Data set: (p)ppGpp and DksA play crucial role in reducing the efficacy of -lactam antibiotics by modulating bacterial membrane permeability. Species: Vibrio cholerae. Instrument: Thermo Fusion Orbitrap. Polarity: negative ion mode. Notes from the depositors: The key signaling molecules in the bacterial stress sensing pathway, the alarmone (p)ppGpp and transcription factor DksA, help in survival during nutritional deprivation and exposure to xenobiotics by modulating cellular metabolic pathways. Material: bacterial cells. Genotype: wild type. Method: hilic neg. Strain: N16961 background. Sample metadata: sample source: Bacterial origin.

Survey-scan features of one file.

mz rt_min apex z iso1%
104.9537 2.80 6.2e3 - -
344.7232 2.80 5.5e3 - -
161.0091 2.80 5.4e3 - -
421.9587 2.83 3.9e4 1 19
350.0232 2.83 3.7e4 - -
358.0548 2.83 3.4e4 - -
372.0704 2.83 3.4e4 - -
495.8911 2.83 2.3e4 - -
497.8884 2.83 2.2e4 - -
151.0260 2.83 1.8e4 - -
571.8209 2.83 1.7e4 - -
332.0520 2.83 1.7e4 - -
573.8183 2.83 1.3e4 - -
384.0027 2.83 1.2e4 - -
569.8239 2.83 1.0e4 - -
499.8857 2.83 9.8e3 - -
405.9847 2.83 9.4e3 - -
375.0449 2.83 7.9e3 - -
169.8771 2.83 7.4e3 - -
385.9998 2.83 6.9e3 - -
280.8117 2.83 6.2e3 - -
350.7576 2.83 5.4e3 - -
202.0722 2.86 1.9e4 - -
130.0508 2.86 1.1e4 - -
226.9366 2.86 9.3e3 - -
286.8536 2.86 8.7e3 - -
187.0192 2.86 7.6e3 - -
401.2577 2.86 6.9e3 - -
302.8668 2.86 6.6e3 - -
384.8307 2.86 6.6e3 - -
374.8020 2.86 6.0e3 - -
133.0141 2.86 5.6e3 - -
124.0402 2.86 5.5e3 - -
112.9855 2.89 3.0e4 - -
120.9276 2.89 2.7e4 - -
524.1012 2.89 2.3e4 - -
102.9567 2.89 2.2e4 - -
522.1041 2.89 1.6e4 - -
526.0986 2.89 1.6e4 - -
300.8693 2.89 1.4e4 - -
